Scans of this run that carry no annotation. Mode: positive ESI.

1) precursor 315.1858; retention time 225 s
211.1328 : 318; 209.1165 : 309; 197.1147 : 457; 195.0994 : 316; 189.1095 : 403; 187.1297 : 296; 187.0946 : 452; 185.1155 : 511; 183.0989 : 500; 181.0831 : 334; 177.0728 : 331; 173.1159 : 339; 173.0772 : 336; 171.0982 : 558; 169.0835 : 477; 161.0765 : 821; 159.0971 : 640; 157.0808 : 764; 156.0698 : 280; 155.0645 : 384; 149.0744 : 376; 147.0955 : 618; 147.0608 : 328; 145.0805 : 922; 143.0636 : 667; 135.0950 : 298; 135.0589 : 349; 133.0784 : 723; 131.0630 : 854; 129.0466 : 333; 121.0768 : 473; 119.0613 : 999; 107.0595 : 576; 105.0440 : 899; 93.0427 : 482; 91.0270 : 550

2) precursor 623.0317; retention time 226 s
623.0318 : 999; 558.0148 : 225; 541.0080 : 90; 540.0045 : 724; 478.9846 : 38; 477.9855 : 282; 475.9896 : 169; 457.9796 : 43; 455.9834 : 140; 415.9666 : 96; 413.9709 : 98; 393.9641 : 156; 353.9475 : 35; 351.9508 : 56; 331.9455 : 76; 289.9319 : 45

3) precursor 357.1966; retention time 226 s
357.1949 : 650; 355.1789 : 999; 339.1868 : 110; 297.1746 : 82; 253.1828 : 93; 251.1644 : 76; 209.1161 : 149; 207.1039 : 78; 197.1154 : 191; 196.1022 : 80; 195.1011 : 132; 183.0985 : 120; 181.0835 : 93; 175.0936 : 100; 173.0780 : 79; 171.0974 : 163; 169.0807 : 154; 167.0646 : 119; 163.0917 : 126; 161.1151 : 96; 161.0756 : 236; 159.0961 : 141; 157.0804 : 185; 155.0664 : 74; 149.0754 : 111; 147.0954 : 121; 147.0593 : 91; 145.0794 : 230; 143.0635 : 222; 137.0737 : 81; 135.0933 : 139; 133.0783 : 198; 131.0633 : 236; 119.0615 : 195; 105.0444 : 152; 91.0269 : 76

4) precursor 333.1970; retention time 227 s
277.1847 : 393; 271.1931 : 361; 253.1840 : 342; 217.1056 : 314; 199.1306 : 390; 197.1148 : 353; 195.0994 : 368; 185.1142 : 494; 183.0987 : 429; 175.0917 : 352; 173.1123 : 443; 173.0797 : 391; 171.0967 : 540; 169.0815 : 438; 161.1125 : 348; 161.0755 : 441; 159.0964 : 566; 157.0810 : 854; 155.0647 : 371; 149.0754 : 342; 147.0948 : 584; 147.0587 : 366; 145.0800 : 994; 143.0640 : 394; 135.0577 : 723; 133.0784 : 999; 131.0624 : 699; 119.0608 : 714; 117.0465 : 381; 109.0758 : 631; 109.0393 : 380; 107.0597 : 753; 105.0444 : 808; 95.0570 : 327; 95.0212 : 310; 93.0424 : 603

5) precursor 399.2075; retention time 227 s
399.2079 : 999; 397.1919 : 202; 383.2118 : 28; 383.1769 : 34; 381.1942 : 80; 380.1856 : 40; 379.1798 : 127; 342.2021 : 53; 341.1993 : 241; 341.1667 : 42; 340.1877 : 29; 339.1852 : 235; 338.1983 : 31; 337.1700 : 75; 325.1701 : 27; 321.1748 : 72; 320.1614 : 25; 319.1584 : 120; 211.1317 : 30; 209.1170 : 24; 197.1130 : 29; 185.1121 : 29; 183.0994 : 30; 173.0757 : 25; 171.0979 : 47; 169.0822 : 60; 161.0764 : 25; 159.0960 : 60; 157.0813 : 33; 147.0586 : 26; 145.0802 : 24; 133.0772 : 30; 131.0625 : 43; 119.0616 : 40; 107.0595 : 26; 105.0438 : 42

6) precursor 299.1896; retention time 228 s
299.1877 : 315; 297.1744 : 599; 279.1616 : 326; 251.1662 : 999; 223.1323 : 333; 215.1275 : 409; 211.1315 : 342; 209.1155 : 707; 201.1113 : 934; 197.1154 : 792; 196.1034 : 394; 195.1004 : 921; 185.1140 : 425; 183.0983 : 722; 181.0813 : 827; 173.0771 : 362; 171.0969 : 618; 169.0817 : 533; 159.0964 : 894; 157.0807 : 929; 155.0655 : 568; 151.0541 : 505; 147.0955 : 371; 147.0587 : 389; 145.0799 : 965; 143.0634 : 772; 133.0788 : 515; 131.0622 : 719; 129.0457 : 400; 119.0607 : 657; 117.0455 : 383; 107.0608 : 530; 105.0444 : 854; 95.0581 : 430; 93.0428 : 442; 91.0273 : 350

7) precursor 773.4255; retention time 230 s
401.2227 : 83; 400.2113 : 116; 399.2077 : 561; 398.1958 : 258; 397.1925 : 999; 381.1964 : 51; 379.1813 : 91; 337.1687 : 43; 319.1572 : 56

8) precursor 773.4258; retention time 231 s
401.2197 : 61; 400.2115 : 234; 399.2077 : 999; 398.1957 : 89; 397.1925 : 308; 381.1971 : 48

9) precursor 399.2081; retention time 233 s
399.2083 : 999; 397.1920 : 30; 382.2003 : 42; 381.1965 : 181; 379.1814 : 17; 355.2151 : 11; 341.1977 : 16; 340.1866 : 19; 339.1841 : 115; 337.1685 : 17; 322.1759 : 18; 321.1734 : 88; 319.1584 : 15; 299.1887 : 11; 281.1793 : 10; 215.1270 : 17; 209.1151 : 9; 197.1156 : 17; 185.1137 : 8; 183.0985 : 11; 173.1121 : 9; 173.0780 : 8; 171.0975 : 13; 169.0813 : 13; 159.0956 : 15; 157.0804 : 12; 155.0651 : 13; 147.0961 : 13; 145.0803 : 19; 143.0638 : 11; 133.0784 : 16; 121.0771 : 13; 119.0623 : 12; 107.0594 : 9; 105.0432 : 11

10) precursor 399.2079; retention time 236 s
399.2078 : 999; 397.1916 : 72; 383.2043 : 11; 382.1992 : 63; 381.1968 : 255; 379.1823 : 13; 341.1984 : 13; 340.1876 : 25; 339.1844 : 128; 337.1675 : 17; 322.1775 : 35; 321.1727 : 137; 281.1779 : 10; 253.1831 : 12; 215.1273 : 24; 197.1164 : 36; 183.0980 : 12; 173.1125 : 13; 171.0969 : 15; 169.0826 : 14; 159.0962 : 22; 145.0795 : 28; 143.0643 : 21; 133.0788 : 17; 131.0631 : 19; 121.0770 : 17; 119.0615 : 19; 107.0597 : 10; 105.0436 : 12; 93.0433 : 13

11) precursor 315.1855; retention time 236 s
213.1129 : 318; 211.1315 : 286; 197.1162 : 371; 195.0999 : 405; 187.0947 : 276; 185.1138 : 553; 185.0777 : 300; 183.0970 : 366; 175.0925 : 306; 175.0560 : 280; 173.1127 : 384; 173.0768 : 279; 171.0976 : 783; 169.0820 : 800; 161.0753 : 328; 159.0967 : 697; 159.0596 : 342; 157.0807 : 942; 156.0714 : 336; 155.0645 : 400; 149.0741 : 297; 147.0946 : 409; 147.0597 : 489; 145.0801 : 999; 143.0644 : 983; 142.0558 : 362; 135.0575 : 500; 133.0782 : 819; 131.0625 : 948; 129.0463 : 396; 121.0779 : 347; 119.0613 : 878; 117.0461 : 415; 107.0592 : 692; 105.0443 : 711; 93.0427 : 361

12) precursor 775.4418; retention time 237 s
401.2218 : 123; 400.2115 : 259; 399.2078 : 999; 398.1952 : 42; 397.1924 : 142; 381.1964 : 42

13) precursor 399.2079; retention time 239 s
399.2080 : 999; 397.1925 : 62; 382.2005 : 75; 381.1965 : 476; 341.2005 : 94; 340.1880 : 75; 339.1840 : 365; 322.1771 : 68; 321.1732 : 413; 281.1394 : 48; 253.1830 : 46; 225.1484 : 20; 211.1313 : 28; 197.1154 : 61; 185.1132 : 30; 183.0976 : 52; 173.1132 : 21; 171.0982 : 48; 169.0817 : 48; 163.0921 : 63; 163.0545 : 23; 159.0973 : 46; 157.0799 : 60; 155.0649 : 30; 147.0946 : 46; 145.0794 : 63; 143.0633 : 49; 135.0936 : 25; 133.0794 : 30; 131.0625 : 51; 129.0455 : 25; 121.0777 : 26; 119.0612 : 49; 117.0458 : 29; 105.0434 : 51; 93.0425 : 39

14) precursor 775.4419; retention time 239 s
401.2204 : 102; 400.2114 : 255; 399.2079 : 999; 397.1923 : 51; 381.1966 : 107; 321.1734 : 68

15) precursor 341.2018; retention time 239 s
341.1998 : 693; 339.1852 : 999; 281.1786 : 66; 263.1671 : 81; 253.1817 : 67; 223.1307 : 60; 221.1173 : 60; 211.1324 : 77; 209.1117 : 92; 207.1000 : 139; 205.0865 : 61; 197.1152 : 199; 195.1021 : 77; 185.1145 : 94; 183.0988 : 121; 173.1112 : 100; 171.0977 : 78; 169.0830 : 155; 167.0637 : 73; 159.0959 : 99; 157.0793 : 95; 156.0693 : 66; 155.0635 : 86; 147.0958 : 94; 145.0812 : 147; 143.0628 : 147; 133.0782 : 113; 131.0633 : 68; 130.0597 : 64; 121.0781 : 71; 119.0617 : 89; 117.0435 : 65; 107.0588 : 82; 105.0440 : 85; 91.0276 : 60; 81.0409 : 64

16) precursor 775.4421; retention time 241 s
413.1853 : 62; 411.1716 : 121; 403.2384 : 84; 401.2215 : 185; 400.2106 : 256; 399.2078 : 999; 398.1961 : 81; 397.1933 : 239; 389.2233 : 118; 386.1953 : 69; 385.1919 : 325; 381.1959 : 88

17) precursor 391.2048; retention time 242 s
391.1990 : 172; 389.2222 : 999; 389.1891 : 206; 297.1736 : 254; 269.1756 : 226; 265.1468 : 141; 251.1666 : 138; 223.1342 : 170; 210.1206 : 137; 209.1168 : 250; 197.1159 : 178; 195.1010 : 341; 183.0989 : 320; 181.0826 : 352; 173.0772 : 240; 171.0974 : 252; 169.0823 : 202; 162.1086 : 160; 161.0760 : 310; 159.0965 : 291; 157.0812 : 397; 155.0636 : 136; 149.0746 : 217; 147.0951 : 154; 147.0578 : 164; 145.0794 : 374; 145.0450 : 178; 143.0634 : 328; 135.0956 : 171; 133.0779 : 304; 131.0638 : 226; 119.0629 : 226; 117.0457 : 215; 107.0596 : 216; 105.0442 : 344; 93.0413 : 218

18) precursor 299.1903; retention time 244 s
299.1895 : 999; 281.1786 : 419; 253.1813 : 670; 243.1240 : 360; 215.1275 : 653; 213.1476 : 378; 211.1313 : 532; 199.1310 : 418; 197.1159 : 877; 195.1010 : 455; 187.0936 : 432; 185.1137 : 428; 184.1037 : 348; 183.0990 : 856; 181.0816 : 400; 173.1133 : 506; 173.0777 : 639; 171.0981 : 879; 169.0811 : 912; 159.0966 : 908; 159.0607 : 524; 157.0807 : 977; 156.0718 : 370; 155.0647 : 785; 149.0757 : 368; 145.0797 : 711; 143.0640 : 842; 133.0784 : 913; 131.0624 : 746; 129.0466 : 358; 121.0765 : 349; 119.0613 : 766; 117.0454 : 438; 107.0596 : 560; 105.0437 : 824; 93.0427 : 354

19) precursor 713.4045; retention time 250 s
399.2072 : 175; 398.1959 : 112; 397.1926 : 435; 341.1968 : 54; 340.1880 : 204; 339.1846 : 999

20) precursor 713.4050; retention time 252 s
401.2245 : 66; 400.2114 : 94; 399.2075 : 513; 398.1958 : 85; 397.1925 : 309; 353.1643 : 147; 341.1987 : 90; 340.1878 : 188; 339.1844 : 999

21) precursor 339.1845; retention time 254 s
339.1840 : 999; 337.1696 : 13; 321.1771 : 15; 281.1828 : 15; 267.0748 : 10; 199.1301 : 11; 199.0990 : 9; 197.1144 : 10; 189.0869 : 20; 185.1155 : 9; 185.0308 : 9; 183.0998 : 15; 174.1181 : 10; 171.1001 : 9; 169.0836 : 17; 166.0598 : 11; 159.0947 : 35; 158.0829 : 9; 157.0834 : 16; 155.0629 : 11; 151.0937 : 12; 149.0748 : 16; 147.0574 : 9; 145.0810 : 10; 143.0638 : 8; 135.0951 : 9; 133.0788 : 20; 131.0633 : 10; 121.0771 : 10; 119.0591 : 10; 117.0460 : 14; 109.0757 : 14; 107.0596 : 16; 105.0431 : 22; 93.0434 : 14; 84.0521 : 16

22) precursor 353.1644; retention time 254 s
353.1640 : 999; 351.1757 : 13; 345.1672 : 14; 293.1374 : 13; 211.1337 : 21; 209.1205 : 14; 199.1342 : 13; 199.0974 : 15; 196.0771 : 14; 185.1145 : 15; 183.0983 : 17; 175.0907 : 14; 173.1104 : 16; 171.0983 : 26; 169.0820 : 25; 161.0765 : 18; 159.0980 : 20; 157.0804 : 26; 147.0940 : 32; 147.0612 : 16; 145.0802 : 38; 143.0641 : 20; 135.0939 : 12; 135.0594 : 12; 133.0788 : 31; 131.0629 : 22; 121.0779 : 17; 119.0622 : 13; 109.0757 : 36; 107.0601 : 26; 107.0237 : 16; 105.0442 : 20; 93.0433 : 20; 91.0268 : 20; 81.0406 : 22; 79.0261 : 13

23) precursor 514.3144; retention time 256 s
514.3153 : 999; 499.2900 : 47; 478.1590 : 46; 456.2951 : 33; 455.2948 : 45; 454.2917 : 193; 452.2780 : 50; 451.3205 : 249; 450.3148 : 746; 442.1809 : 37; 434.3177 : 65; 391.2945 : 101; 391.1722 : 37; 390.2909 : 463; 388.2758 : 44; 379.2779 : 49; 349.2633 : 36; 345.1780 : 38; 320.1519 : 67; 293.1956 : 54; 166.0631 : 32; 152.0476 : 33

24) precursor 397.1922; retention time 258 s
397.1915 : 999; 383.2136 : 417; 381.1932 : 129; 379.1800 : 134; 355.1829 : 112; 341.2003 : 175; 340.1880 : 84; 339.1834 : 587; 338.1726 : 210; 337.1692 : 745; 323.1881 : 279; 321.1772 : 70; 319.1582 : 186; 301.2067 : 84; 283.1933 : 102; 215.1246 : 92; 209.1162 : 113; 197.1158 : 298; 187.1302 : 74; 185.1153 : 70; 175.0924 : 80; 171.0980 : 79; 169.0824 : 116; 159.0985 : 68; 157.0816 : 195; 149.0766 : 67; 147.0583 : 85; 145.0798 : 181; 143.0639 : 122; 133.0784 : 163; 131.0626 : 154; 121.0777 : 109; 119.0616 : 116; 107.0591 : 106; 105.0438 : 86; 98.9497 : 66

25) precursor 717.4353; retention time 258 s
402.2270 : 97; 401.2237 : 401; 343.2158 : 47; 341.1933 : 41; 340.1878 : 252; 339.1845 : 999

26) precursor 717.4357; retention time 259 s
402.2274 : 234; 401.2235 : 999; 400.2094 : 74; 399.2103 : 253; 397.1956 : 80; 390.1914 : 56; 389.1867 : 475; 387.2067 : 138; 385.2253 : 58; 385.1926 : 94; 383.2099 : 49; 371.2134 : 79; 357.1934 : 40; 356.1815 : 47; 355.1799 : 268; 354.1679 : 120; 353.1648 : 510; 343.2160 : 123; 342.2025 : 43; 341.1989 : 147; 340.1879 : 196; 339.1845 : 688

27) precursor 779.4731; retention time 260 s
445.2154 : 82; 402.2279 : 275; 401.2238 : 999; 399.2070 : 166; 389.1862 : 54

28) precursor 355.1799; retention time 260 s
355.1795 : 999; 353.1640 : 158; 251.1669 : 7; 209.1164 : 17; 195.1012 : 8; 183.0990 : 7; 181.0833 : 12; 169.0821 : 9; 157.0808 : 13; 155.0659 : 10; 145.0796 : 14; 143.0638 : 14; 133.0781 : 9; 131.0625 : 8; 119.0612 : 9; 105.0443 : 6

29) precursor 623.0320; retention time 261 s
623.0316 : 999; 558.0156 : 270; 541.0079 : 86; 540.0047 : 774; 477.9858 : 307; 475.9910 : 162; 457.9791 : 38; 455.9842 : 138; 415.9669 : 103; 413.9712 : 92; 393.9639 : 156; 351.9512 : 58; 331.9452 : 93; 291.1461 : 40; 289.9323 : 47

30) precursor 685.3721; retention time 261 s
371.2122 : 180; 369.1965 : 58; 357.1949 : 140; 356.1833 : 172; 355.1802 : 999; 354.1679 : 48; 353.1644 : 220

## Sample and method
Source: Sarcophyton glaucum
MS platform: maXis
Latitude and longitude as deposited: 7.18 N, 134.36 E
Genotype: clade F
Material: soft coral tissue, dried
Method: C18 reverse phase, ESI positive, maXis
Extract: dichloromethane-methanol (1:1)
Project: Sarcophyton coral samples from Palau
Keywords: coral
